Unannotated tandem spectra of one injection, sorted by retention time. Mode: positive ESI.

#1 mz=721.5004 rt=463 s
x = np.array([128.954, 158.960, 212.141, 281.278, 307.174, 348.259, 362.232, 430.198, 525.248, 570.340, 688.305, 717.442, 719.440, 721.506])
rel_int = np.array([10, 12, 11, 10, 11, 10, 10, 9, 9, 10, 10, 9, 10, 100])

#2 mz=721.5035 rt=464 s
x = np.array([296.175, 353.186, 365.702, 367.135, 408.206, 435.311, 457.977, 506.204, 541.351, 629.894, 681.372, 718.446, 719.341, 721.505])
rel_int = np.array([11, 11, 13, 11, 10, 11, 13, 11, 11, 10, 10, 20, 13, 100])

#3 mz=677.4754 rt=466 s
x = np.array([136.058, 166.118, 203.990, 212.094, 368.247, 539.293, 544.338, 550.228, 554.471, 613.340, 673.845, 675.284, 675.498, 677.481])
rel_int = np.array([10, 9, 11, 9, 9, 8, 9, 10, 8, 9, 9, 9, 8, 100])

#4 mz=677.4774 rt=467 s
x = np.array([158.959, 262.167, 265.954, 301.183, 345.134, 355.280, 356.031, 407.029, 503.391, 564.853, 582.294, 588.772, 675.535, 677.477])
rel_int = np.array([6, 6, 6, 6, 7, 8, 6, 6, 7, 6, 8, 6, 9, 100])

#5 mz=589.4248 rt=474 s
x = np.array([111.116, 132.049, 159.080, 229.155, 295.059, 330.893, 374.313, 401.350, 447.273, 490.286, 514.184, 570.868, 585.386, 589.426])
rel_int = np.array([9, 8, 8, 10, 9, 8, 9, 8, 9, 9, 8, 11, 8, 100])

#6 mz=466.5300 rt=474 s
x = np.array([128.950, 155.111, 155.139, 175.975, 210.997, 293.147, 318.286, 352.173, 390.307, 391.301, 423.437, 424.278, 440.241, 466.530])
rel_int = np.array([7, 7, 7, 8, 8, 7, 7, 10, 8, 12, 8, 9, 7, 100])

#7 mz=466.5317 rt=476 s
x = np.array([135.002, 139.103, 177.112, 189.068, 197.029, 265.964, 347.386, 369.236, 390.299, 425.288, 451.501, 464.292, 464.805, 466.531])
rel_int = np.array([6, 6, 7, 7, 6, 7, 7, 6, 7, 7, 7, 9, 7, 100])

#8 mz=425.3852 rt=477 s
x = np.array([158.935, 179.182, 205.189, 251.249, 265.121, 288.919, 311.122, 355.303, 367.170, 389.258, 405.729, 422.368, 423.245, 425.388])
rel_int = np.array([5, 5, 6, 5, 6, 6, 5, 6, 6, 6, 6, 10, 5, 100])

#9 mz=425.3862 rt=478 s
x = np.array([96.078, 105.069, 180.949, 251.247, 268.172, 288.917, 300.123, 355.312, 356.315, 388.123, 422.287, 422.316, 422.380, 425.387])
rel_int = np.array([7, 10, 6, 6, 5, 10, 5, 17, 6, 5, 6, 8, 11, 100])

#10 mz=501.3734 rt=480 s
x = np.array([97.099, 133.091, 150.091, 212.230, 272.695, 384.231, 410.182, 424.207, 431.796, 435.290, 499.275, 499.305, 499.417, 501.374])
rel_int = np.array([7, 9, 6, 7, 7, 7, 8, 7, 7, 8, 7, 9, 7, 100])

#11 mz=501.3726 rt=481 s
x = np.array([133.085, 230.138, 237.108, 241.254, 289.113, 354.875, 378.225, 380.767, 434.261, 451.251, 454.369, 498.874, 499.295, 501.377])
rel_int = np.array([5, 5, 6, 6, 6, 5, 5, 6, 12, 6, 5, 6, 8, 100])

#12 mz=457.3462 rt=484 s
x = np.array([111.118, 217.106, 227.201, 251.125, 258.195, 287.074, 303.686, 359.185, 375.203, 439.803, 454.260, 454.425, 455.821, 457.348])
rel_int = np.array([6, 6, 8, 5, 5, 5, 8, 6, 5, 6, 8, 6, 6, 100])

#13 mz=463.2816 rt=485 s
x = np.array([120.081, 136.077, 193.121, 213.049, 299.166, 339.247, 356.324, 392.286, 393.221, 413.803, 425.299, 426.733, 449.203, 461.208])
rel_int = np.array([79, 71, 87, 71, 71, 100, 77, 73, 77, 92, 90, 85, 77, 79])

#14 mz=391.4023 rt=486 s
x = np.array([145.019, 149.028, 163.143, 166.088, 317.236, 321.327, 327.182, 335.187, 369.757, 388.764, 389.120, 389.182, 389.396, 391.404])
rel_int = np.array([6, 7, 6, 8, 6, 19, 6, 7, 6, 6, 8, 10, 8, 100])

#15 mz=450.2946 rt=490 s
x = np.array([120.078, 121.093, 127.110, 149.069, 166.085, 258.125, 287.232, 303.308, 336.000, 383.350, 442.722, 448.273, 448.381, 450.295])
rel_int = np.array([22, 8, 9, 9, 12, 8, 9, 8, 8, 9, 8, 8, 9, 100])

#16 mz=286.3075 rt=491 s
x = np.array([123.041, 132.090, 144.102, 173.130, 177.162, 206.108, 209.111, 220.070, 229.014, 243.886, 284.166, 284.291, 284.335, 286.309])
rel_int = np.array([5, 6, 5, 5, 6, 5, 5, 4, 6, 4, 5, 12, 6, 100])

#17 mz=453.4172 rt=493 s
x = np.array([99.896, 140.062, 152.068, 161.103, 175.901, 247.186, 349.360, 368.196, 381.350, 382.326, 384.350, 443.690, 451.403, 453.418])
rel_int = np.array([9, 9, 8, 8, 9, 10, 8, 8, 9, 17, 17, 9, 13, 100])

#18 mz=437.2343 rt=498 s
x = np.array([73.918, 304.918, 333.243, 335.343, 348.255, 362.652, 367.360, 369.325, 371.173, 391.775, 397.238, 421.829, 435.294, 437.237])
rel_int = np.array([25, 34, 37, 26, 26, 30, 25, 99, 33, 29, 29, 35, 43, 100])

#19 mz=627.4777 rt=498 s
x = np.array([59.033, 207.215, 235.248, 299.166, 333.215, 383.350, 414.718, 477.241, 533.659, 623.370, 624.873, 625.306, 625.512, 627.479])
rel_int = np.array([7, 6, 6, 7, 6, 6, 7, 6, 6, 6, 6, 6, 8, 100])

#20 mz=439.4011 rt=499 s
x = np.array([121.101, 130.046, 149.093, 205.109, 305.214, 335.340, 397.242, 399.216, 401.000, 414.982, 430.342, 437.230, 437.383, 439.402])
rel_int = np.array([8, 8, 7, 8, 9, 7, 7, 7, 9, 9, 7, 23, 12, 100])

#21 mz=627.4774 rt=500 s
x = np.array([144.076, 177.110, 226.947, 288.929, 463.254, 465.295, 505.287, 545.389, 624.369, 624.512, 625.381, 625.505, 625.936, 627.478])
rel_int = np.array([4, 4, 6, 6, 4, 5, 4, 6, 7, 5, 7, 5, 6, 100])

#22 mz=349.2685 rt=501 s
x = np.array([206.082, 253.218, 257.048, 257.119, 281.232, 289.235, 292.262, 323.231, 326.149, 328.721, 333.316, 346.333, 347.227, 349.270])
rel_int = np.array([7, 6, 6, 6, 7, 6, 6, 6, 7, 6, 7, 8, 12, 100])

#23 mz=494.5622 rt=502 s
x = np.array([158.965, 173.111, 218.993, 288.922, 306.228, 320.869, 342.142, 359.211, 389.136, 410.199, 463.780, 476.376, 492.313, 494.563])
rel_int = np.array([7, 7, 7, 8, 7, 7, 8, 7, 7, 10, 7, 9, 7, 100])

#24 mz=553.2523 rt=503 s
x = np.array([119.105, 170.097, 172.993, 242.105, 419.181, 422.843, 445.195, 485.358, 519.201, 539.523, 550.881, 551.236, 551.358, 553.253])
rel_int = np.array([4, 4, 3, 3, 6, 3, 3, 4, 3, 3, 3, 4, 14, 100])

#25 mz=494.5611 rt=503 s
x = np.array([151.148, 207.206, 215.178, 217.194, 220.935, 265.208, 286.183, 294.936, 343.199, 354.185, 357.215, 371.307, 491.296, 494.564])
rel_int = np.array([5, 5, 5, 5, 8, 6, 5, 6, 5, 7, 5, 5, 10, 100])

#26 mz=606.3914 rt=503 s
x = np.array([219.049, 221.089, 270.187, 354.197, 406.053, 423.699, 447.239, 495.815, 565.127, 596.402, 603.923, 604.418, 604.531, 606.392])
rel_int = np.array([7, 8, 7, 7, 7, 7, 7, 8, 8, 12, 10, 27, 8, 100])

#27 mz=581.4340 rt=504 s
x = np.array([191.109, 303.089, 318.204, 391.337, 483.728, 547.847, 564.347, 564.534, 564.645, 578.317, 579.346, 579.383, 579.494, 581.435])
rel_int = np.array([8, 7, 8, 7, 7, 9, 8, 8, 7, 9, 10, 13, 12, 100])

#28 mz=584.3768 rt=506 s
x = np.array([158.960, 231.206, 265.964, 267.296, 308.107, 322.240, 394.277, 461.157, 564.439, 573.399, 581.436, 581.916, 582.403, 584.379])
rel_int = np.array([16, 9, 10, 9, 9, 9, 10, 9, 11, 9, 31, 24, 34, 100])

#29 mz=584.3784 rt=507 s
x = np.array([115.119, 135.062, 179.070, 230.127, 266.286, 278.294, 382.825, 427.305, 581.438, 581.805, 581.910, 582.403, 582.437, 584.383])
rel_int = np.array([15, 16, 17, 17, 16, 15, 15, 15, 52, 16, 27, 44, 41, 100])

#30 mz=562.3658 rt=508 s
x = np.array([277.147, 288.919, 307.237, 320.185, 413.199, 422.234, 430.910, 534.744, 536.619, 541.336, 551.381, 559.890, 560.392, 562.366])
rel_int = np.array([6, 12, 7, 6, 8, 6, 6, 7, 9, 6, 14, 17, 18, 100])

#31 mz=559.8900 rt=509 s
x = np.array([120.063, 177.110, 298.171, 367.127, 425.865, 426.283, 439.753, 440.246, 476.246, 501.673, 521.270, 531.449, 542.871, 559.889])
rel_int = np.array([24, 39, 24, 24, 24, 24, 23, 23, 25, 26, 24, 26, 25, 100])

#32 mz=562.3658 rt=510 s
x = np.array([95.081, 196.089, 226.950, 333.174, 485.262, 492.218, 500.234, 533.286, 551.400, 551.861, 559.419, 560.388, 560.460, 562.367])
rel_int = np.array([12, 10, 14, 15, 11, 11, 11, 11, 18, 11, 12, 26, 15, 100])

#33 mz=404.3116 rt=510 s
x = np.array([120.083, 121.068, 155.084, 200.949, 252.075, 265.259, 266.270, 327.106, 332.328, 335.245, 335.339, 336.341, 402.415, 404.315])
rel_int = np.array([17, 13, 14, 14, 15, 35, 15, 14, 13, 16, 61, 14, 14, 100])

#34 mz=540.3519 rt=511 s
x = np.array([226.951, 301.238, 366.289, 493.235, 499.902, 510.337, 529.364, 530.858, 537.464, 537.609, 537.872, 538.454, 538.588, 540.353])
rel_int = np.array([11, 8, 8, 9, 7, 7, 8, 7, 10, 12, 10, 8, 9, 100])

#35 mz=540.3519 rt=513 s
x = np.array([177.106, 221.142, 265.960, 300.734, 368.226, 417.738, 507.297, 529.864, 537.321, 537.452, 537.571, 538.385, 538.471, 540.355])
rel_int = np.array([6, 6, 6, 5, 6, 6, 7, 10, 9, 5, 6, 13, 6, 100])

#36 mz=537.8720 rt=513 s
x = np.array([133.094, 158.967, 231.033, 253.062, 446.359, 478.346, 481.262, 485.389, 489.396, 527.396, 529.371, 534.333, 535.323, 536.327])
rel_int = np.array([39, 72, 43, 44, 41, 45, 40, 40, 48, 43, 98, 43, 65, 100])

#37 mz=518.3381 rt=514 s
x = np.array([122.102, 141.164, 254.134, 263.202, 333.182, 395.247, 483.273, 504.392, 515.386, 515.449, 515.865, 516.300, 516.482, 518.343])
rel_int = np.array([14, 14, 14, 15, 22, 16, 16, 14, 18, 15, 18, 18, 18, 100])

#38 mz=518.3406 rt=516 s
x = np.array([166.095, 175.951, 240.109, 276.158, 342.194, 395.222, 395.253, 396.223, 485.806, 507.341, 507.849, 515.863, 516.364, 518.341])
rel_int = np.array([5, 5, 5, 5, 5, 12, 5, 8, 5, 5, 9, 6, 7, 100])

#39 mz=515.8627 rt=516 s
x = np.array([178.115, 185.066, 257.144, 326.261, 379.840, 395.135, 395.230, 485.290, 507.349, 510.868, 512.349, 513.311, 513.359, 513.380])
rel_int = np.array([41, 48, 47, 43, 46, 52, 47, 42, 100, 45, 42, 53, 42, 51])

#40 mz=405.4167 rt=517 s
x = np.array([120.080, 166.083, 265.262, 266.268, 271.065, 334.342, 335.289, 335.342, 336.343, 358.156, 392.228, 402.413, 403.199, 405.418])
rel_int = np.array([8, 19, 14, 7, 3, 3, 3, 15, 7, 3, 3, 4, 3, 100])

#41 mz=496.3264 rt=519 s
x = np.array([144.081, 226.949, 240.115, 260.166, 362.936, 366.281, 410.155, 486.337, 494.150, 494.282, 494.346, 494.479, 494.564, 496.328])
rel_int = np.array([6, 15, 5, 5, 7, 6, 5, 5, 6, 7, 5, 6, 100, 62])

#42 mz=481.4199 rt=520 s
x = np.array([105.067, 156.095, 208.168, 210.122, 230.253, 254.277, 301.937, 349.690, 385.189, 386.201, 414.298, 479.366, 479.467, 481.422])
rel_int = np.array([10, 7, 7, 11, 8, 7, 8, 6, 27, 6, 13, 11, 8, 100])

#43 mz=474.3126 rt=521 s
x = np.array([161.133, 171.116, 210.120, 232.127, 271.153, 276.150, 351.199, 393.992, 463.312, 465.157, 471.348, 471.803, 472.336, 474.314])
rel_int = np.array([11, 9, 12, 11, 9, 15, 9, 10, 11, 11, 16, 9, 17, 100])

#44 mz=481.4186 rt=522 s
x = np.array([178.944, 211.127, 287.309, 338.372, 385.192, 386.201, 395.178, 414.289, 446.285, 464.504, 464.531, 478.821, 479.453, 481.420])
rel_int = np.array([11, 11, 12, 11, 21, 11, 11, 18, 13, 17, 16, 12, 13, 100])

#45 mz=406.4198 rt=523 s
x = np.array([120.081, 121.084, 143.041, 177.168, 265.262, 308.173, 335.344, 336.338, 349.170, 397.298, 403.411, 404.267, 404.295, 406.419])
rel_int = np.array([18, 12, 10, 13, 35, 11, 52, 14, 11, 15, 19, 12, 12, 100])

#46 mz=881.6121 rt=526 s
x = np.array([115.074, 218.087, 270.980, 287.208, 301.968, 313.173, 398.887, 426.122, 499.920, 792.144, 864.516, 877.646, 878.507, 881.617])
rel_int = np.array([9, 8, 9, 8, 8, 8, 8, 9, 8, 8, 8, 9, 9, 100])

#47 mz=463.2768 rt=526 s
x = np.array([132.986, 135.078, 238.124, 242.281, 312.719, 313.190, 325.877, 332.146, 390.182, 393.202, 447.161, 461.098, 461.264, 463.276])
rel_int = np.array([38, 35, 36, 100, 37, 37, 33, 32, 46, 72, 41, 38, 35, 88])

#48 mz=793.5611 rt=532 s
x = np.array([267.159, 288.910, 320.864, 362.315, 399.240, 440.307, 493.318, 498.900, 594.576, 628.594, 690.416, 791.484, 791.640, 793.561])
rel_int = np.array([9, 8, 9, 8, 8, 14, 9, 8, 8, 13, 8, 8, 10, 100])

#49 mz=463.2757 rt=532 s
x = np.array([105.068, 123.114, 127.074, 161.027, 214.259, 247.138, 315.179, 317.220, 346.307, 350.237, 353.291, 393.206, 410.186, 420.299])
rel_int = np.array([68, 76, 76, 75, 65, 68, 65, 91, 72, 81, 69, 66, 96, 100])

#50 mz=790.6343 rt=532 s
x = np.array([213.098, 310.313, 342.915, 359.128, 410.199, 487.342, 491.763, 619.503, 628.586, 735.460, 779.403, 787.420, 788.594, 790.634])
rel_int = np.array([45, 64, 41, 40, 40, 44, 40, 41, 51, 42, 41, 41, 100, 50])

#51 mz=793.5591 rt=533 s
x = np.array([247.212, 308.309, 310.307, 396.334, 627.813, 628.590, 629.583, 630.585, 636.892, 686.307, 789.489, 789.617, 790.646, 793.564])
rel_int = np.array([11, 8, 16, 9, 10, 15, 8, 14, 8, 8, 12, 12, 14, 100])

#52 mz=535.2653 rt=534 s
x = np.array([284.294, 433.200, 434.256, 435.249, 447.218, 448.216, 460.224, 461.230, 506.228, 507.277, 508.268, 533.252, 533.443, 535.269])
rel_int = np.array([8, 4, 5, 7, 6, 6, 4, 6, 6, 18, 4, 21, 9, 100])

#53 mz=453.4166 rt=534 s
x = np.array([204.136, 254.055, 265.124, 279.278, 294.154, 353.206, 383.352, 384.348, 385.236, 431.335, 437.283, 450.331, 451.293, 453.422])
rel_int = np.array([8, 9, 8, 8, 10, 10, 10, 13, 8, 8, 10, 8, 8, 100])

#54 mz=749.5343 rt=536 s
x = np.array([159.973, 226.954, 276.834, 284.207, 294.940, 317.740, 502.371, 539.346, 615.809, 681.432, 745.572, 746.577, 747.502, 749.538])
rel_int = np.array([10, 11, 9, 7, 7, 7, 9, 9, 9, 7, 7, 7, 9, 100])

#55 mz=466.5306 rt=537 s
x = np.array([239.086, 242.276, 253.180, 267.293, 337.227, 417.483, 418.305, 420.296, 449.288, 458.847, 463.289, 464.276, 464.874, 466.533])
rel_int = np.array([3, 4, 3, 3, 3, 3, 3, 3, 3, 3, 3, 3, 3, 100])

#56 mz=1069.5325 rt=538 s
x = np.array([299.194, 313.197, 415.136, 463.202, 533.253, 534.248, 535.268, 535.473, 536.272, 537.335, 742.962, 989.404, 1012.590, 1021.298])
rel_int = np.array([9, 10, 10, 15, 18, 12, 100, 9, 36, 15, 12, 9, 10, 9])

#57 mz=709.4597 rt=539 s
x = np.array([364.357, 389.191, 418.326, 440.326, 443.921, 515.305, 518.096, 522.659, 667.438, 705.512, 706.519, 707.453, 707.493, 709.461])
rel_int = np.array([10, 11, 11, 12, 10, 12, 12, 11, 12, 20, 31, 24, 15, 100])

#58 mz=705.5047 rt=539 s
x = np.array([96.076, 166.128, 209.111, 337.231, 430.910, 458.251, 505.341, 543.355, 626.213, 645.536, 701.934, 702.422, 703.414, 705.510])
rel_int = np.array([7, 8, 8, 7, 9, 7, 7, 8, 8, 7, 7, 7, 12, 100])

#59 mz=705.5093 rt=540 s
x = np.array([160.081, 226.949, 227.964, 346.271, 362.923, 373.222, 438.214, 447.930, 514.906, 574.745, 596.179, 685.478, 701.569, 705.512])
rel_int = np.array([8, 12, 8, 8, 14, 12, 11, 9, 8, 8, 8, 9, 9, 100])

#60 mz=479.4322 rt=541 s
x = np.array([140.147, 226.254, 226.964, 254.280, 258.275, 296.236, 309.299, 328.162, 344.122, 402.803, 439.132, 477.266, 477.317, 479.434])
rel_int = np.array([34, 26, 26, 43, 37, 27, 33, 31, 29, 27, 51, 41, 31, 100])

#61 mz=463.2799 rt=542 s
x = np.array([152.072, 213.098, 221.172, 245.002, 318.235, 325.197, 358.245, 371.214, 378.234, 420.303, 438.976, 452.299, 460.326, 461.372])
rel_int = np.array([51, 60, 48, 50, 53, 48, 57, 49, 59, 100, 49, 48, 48, 59])

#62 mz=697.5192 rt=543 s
x = np.array([173.082, 244.165, 288.916, 300.299, 332.089, 359.004, 384.301, 424.896, 430.917, 449.789, 629.409, 658.223, 694.467, 697.513])
rel_int = np.array([9, 10, 13, 9, 8, 8, 9, 15, 17, 8, 9, 8, 11, 100])

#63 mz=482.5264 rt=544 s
x = np.array([199.088, 250.908, 254.281, 258.282, 282.309, 334.182, 405.052, 448.769, 464.530, 480.287, 480.354, 480.432, 480.530, 482.526])
rel_int = np.array([4, 4, 10, 6, 4, 4, 4, 4, 6, 5, 4, 7, 6, 100])

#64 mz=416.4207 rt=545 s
x = np.array([158.965, 183.113, 199.007, 255.150, 279.279, 318.222, 332.038, 346.344, 349.352, 378.255, 387.716, 406.752, 414.408, 416.424])
rel_int = np.array([32, 29, 29, 29, 45, 31, 35, 68, 30, 30, 31, 38, 28, 100])

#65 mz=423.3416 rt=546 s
x = np.array([152.134, 183.138, 204.044, 260.099, 261.133, 288.921, 289.930, 326.207, 341.057, 380.806, 420.438, 421.448, 421.777, 423.342])
rel_int = np.array([6, 7, 6, 7, 7, 11, 6, 9, 8, 6, 34, 25, 8, 100])

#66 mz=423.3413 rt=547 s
x = np.array([128.113, 288.921, 299.290, 361.222, 382.377, 383.269, 396.783, 411.822, 414.269, 420.439, 421.197, 421.279, 421.445, 423.342])
rel_int = np.array([8, 8, 9, 9, 9, 8, 8, 9, 10, 35, 16, 12, 13, 100])

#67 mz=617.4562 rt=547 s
x = np.array([157.019, 171.116, 186.121, 226.964, 246.173, 266.981, 277.125, 305.099, 327.218, 497.399, 573.239, 601.401, 615.329, 617.453])
rel_int = np.array([9, 10, 9, 9, 10, 9, 11, 10, 12, 9, 10, 9, 12, 100])

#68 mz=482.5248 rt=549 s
x = np.array([139.147, 230.245, 254.150, 254.281, 259.288, 357.219, 372.279, 412.380, 438.304, 439.303, 471.883, 480.376, 480.567, 482.529])
rel_int = np.array([4, 4, 6, 10, 4, 4, 4, 5, 7, 4, 5, 5, 8, 100])

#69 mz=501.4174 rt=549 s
x = np.array([105.067, 119.093, 226.950, 303.145, 306.147, 371.166, 371.247, 372.268, 457.284, 467.341, 480.334, 498.306, 499.457, 501.419])
rel_int = np.array([8, 7, 28, 7, 7, 7, 7, 7, 8, 9, 8, 8, 12, 100])

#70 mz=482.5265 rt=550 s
x = np.array([163.105, 174.095, 188.062, 220.933, 254.283, 260.092, 262.934, 362.221, 452.174, 458.233, 464.547, 480.442, 480.556, 482.526])
rel_int = np.array([6, 8, 7, 8, 10, 7, 6, 7, 7, 6, 7, 9, 11, 100])

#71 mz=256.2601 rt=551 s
x = np.array([95.088, 98.100, 116.088, 197.147, 198.844, 213.915, 239.157, 256.261])
rel_int = np.array([9, 5, 5, 5, 7, 6, 7, 100])

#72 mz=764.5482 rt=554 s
x = np.array([207.201, 252.270, 264.269, 265.265, 282.277, 283.280, 300.290, 325.230, 552.498, 553.481, 570.508, 588.519, 589.519, 764.558])
rel_int = np.array([10, 14, 14, 22, 17, 14, 22, 10, 14, 12, 14, 100, 39, 40])

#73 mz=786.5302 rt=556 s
x = np.array([226.952, 259.137, 368.193, 385.279, 488.302, 574.331, 610.502, 611.498, 612.523, 743.457, 752.993, 767.825, 784.619, 786.537])
rel_int = np.array([6, 4, 5, 4, 3, 6, 31, 4, 4, 4, 5, 4, 3, 100])

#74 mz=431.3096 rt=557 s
x = np.array([158.990, 166.090, 226.950, 265.162, 279.106, 308.285, 353.217, 364.376, 388.834, 410.732, 411.216, 413.726, 429.336, 431.310])
rel_int = np.array([7, 10, 41, 7, 8, 7, 8, 12, 10, 7, 8, 8, 14, 100])

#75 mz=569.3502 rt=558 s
x = np.array([95.010, 129.987, 158.962, 226.224, 226.952, 252.275, 281.907, 430.906, 452.754, 536.436, 566.570, 566.961, 567.348, 569.355])
rel_int = np.array([6, 8, 14, 6, 12, 6, 7, 6, 7, 7, 8, 7, 9, 100])

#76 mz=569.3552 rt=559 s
x = np.array([217.200, 226.952, 253.210, 275.202, 293.207, 294.207, 311.217, 312.223, 362.925, 551.323, 566.462, 567.437, 567.709, 569.356])
rel_int = np.array([1, 2, 2, 1, 3, 2, 6, 3, 3, 1, 1, 1, 1, 100])

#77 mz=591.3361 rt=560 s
x = np.array([163.143, 225.160, 285.140, 296.120, 315.189, 316.197, 317.200, 321.058, 333.198, 334.217, 403.351, 525.285, 589.396, 591.339])
rel_int = np.array([11, 10, 14, 10, 78, 27, 10, 11, 40, 21, 10, 11, 12, 100])

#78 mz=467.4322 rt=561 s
x = np.array([105.067, 106.074, 158.965, 197.116, 226.952, 242.280, 292.041, 293.294, 397.355, 398.360, 463.913, 464.321, 465.426, 467.435])
rel_int = np.array([2, 1, 1, 2, 2, 3, 1, 2, 9, 3, 1, 1, 2, 100])

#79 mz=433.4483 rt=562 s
x = np.array([158.962, 184.887, 197.969, 226.953, 293.292, 294.027, 317.231, 363.368, 366.944, 391.349, 402.260, 417.320, 431.307, 433.449])
rel_int = np.array([10, 6, 6, 19, 18, 5, 5, 20, 5, 5, 5, 5, 6, 100])

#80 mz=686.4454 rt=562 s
x = np.array([144.081, 164.018, 226.948, 237.139, 288.119, 387.191, 491.905, 503.262, 551.868, 683.368, 683.437, 683.980, 684.449, 686.444])
rel_int = np.array([10, 9, 15, 9, 9, 8, 8, 8, 9, 11, 27, 25, 26, 100])

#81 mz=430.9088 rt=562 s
x = np.array([209.044, 219.132, 226.948, 247.144, 273.156, 279.851, 293.294, 301.166, 329.136, 415.253, 428.412, 429.282, 429.312, 429.343])
rel_int = np.array([30, 30, 100, 29, 27, 26, 44, 34, 32, 30, 30, 82, 53, 26])

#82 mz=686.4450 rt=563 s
x = np.array([210.107, 342.197, 369.266, 481.931, 648.379, 668.146, 670.505, 682.467, 683.430, 683.974, 684.442, 684.602, 684.721, 686.449])
rel_int = np.array([8, 5, 5, 5, 5, 5, 6, 6, 25, 19, 13, 5, 6, 100])

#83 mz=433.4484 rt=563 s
x = np.array([153.103, 162.089, 177.059, 180.168, 226.948, 293.297, 294.292, 360.371, 363.373, 364.372, 381.299, 430.383, 431.430, 433.447])
rel_int = np.array([6, 5, 5, 6, 20, 18, 7, 6, 18, 9, 5, 5, 6, 100])

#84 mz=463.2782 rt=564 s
x = np.array([105.070, 168.037, 221.972, 226.945, 243.930, 338.166, 351.199, 356.207, 385.234, 397.357, 444.390, 455.327, 461.340, 461.519])
rel_int = np.array([80, 88, 65, 59, 71, 59, 100, 62, 61, 97, 62, 62, 77, 86])

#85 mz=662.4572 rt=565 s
x = np.array([133.091, 226.946, 252.874, 294.946, 414.135, 436.175, 467.538, 482.302, 495.270, 621.410, 641.208, 653.936, 660.436, 662.459])
rel_int = np.array([41, 64, 61, 47, 45, 46, 49, 44, 63, 57, 42, 43, 50, 100])

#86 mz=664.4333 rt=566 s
x = np.array([133.087, 166.084, 243.939, 287.184, 345.205, 423.245, 528.875, 589.913, 658.357, 661.956, 662.457, 662.533, 662.741, 664.437])
rel_int = np.array([4, 5, 5, 5, 4, 5, 5, 4, 5, 19, 19, 5, 5, 100])

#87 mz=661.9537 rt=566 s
x = np.array([166.095, 235.988, 322.865, 392.216, 506.868, 509.874, 587.701, 595.398, 610.396, 653.454, 653.937, 658.873, 659.410, 661.957])
rel_int = np.array([34, 33, 34, 30, 30, 34, 32, 30, 30, 42, 30, 31, 46, 100])

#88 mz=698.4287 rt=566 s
x = np.array([158.962, 175.110, 226.948, 309.236, 351.158, 362.918, 430.909, 664.437, 664.939, 665.438, 665.936, 694.481, 696.452, 698.426])
rel_int = np.array([13, 11, 12, 13, 12, 15, 20, 100, 39, 24, 17, 16, 16, 12])

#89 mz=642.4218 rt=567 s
x = np.array([105.074, 144.071, 226.952, 253.164, 607.893, 626.442, 631.944, 639.408, 639.539, 639.939, 640.294, 640.422, 640.512, 642.424])
rel_int = np.array([10, 12, 29, 10, 10, 9, 12, 35, 11, 23, 12, 22, 11, 100])

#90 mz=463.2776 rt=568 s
x = np.array([129.070, 170.058, 226.959, 242.282, 256.966, 293.216, 351.845, 358.281, 373.209, 391.367, 397.350, 444.768, 460.454, 461.249])
rel_int = np.array([42, 43, 44, 100, 48, 43, 45, 44, 54, 43, 40, 41, 66, 55])

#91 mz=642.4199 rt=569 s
x = np.array([188.106, 210.117, 359.284, 364.224, 385.376, 462.273, 516.847, 582.843, 631.940, 639.402, 639.885, 639.946, 640.421, 642.423])
rel_int = np.array([5, 4, 4, 4, 4, 4, 4, 4, 6, 16, 4, 18, 11, 100])

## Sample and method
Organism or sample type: Cyanobacteria
MS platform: maXis
Preparation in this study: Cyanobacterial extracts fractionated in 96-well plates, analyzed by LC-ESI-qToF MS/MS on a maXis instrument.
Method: LC-ESI-qToF MS/MS, maXis
Data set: Cyanobacteria
MassIVE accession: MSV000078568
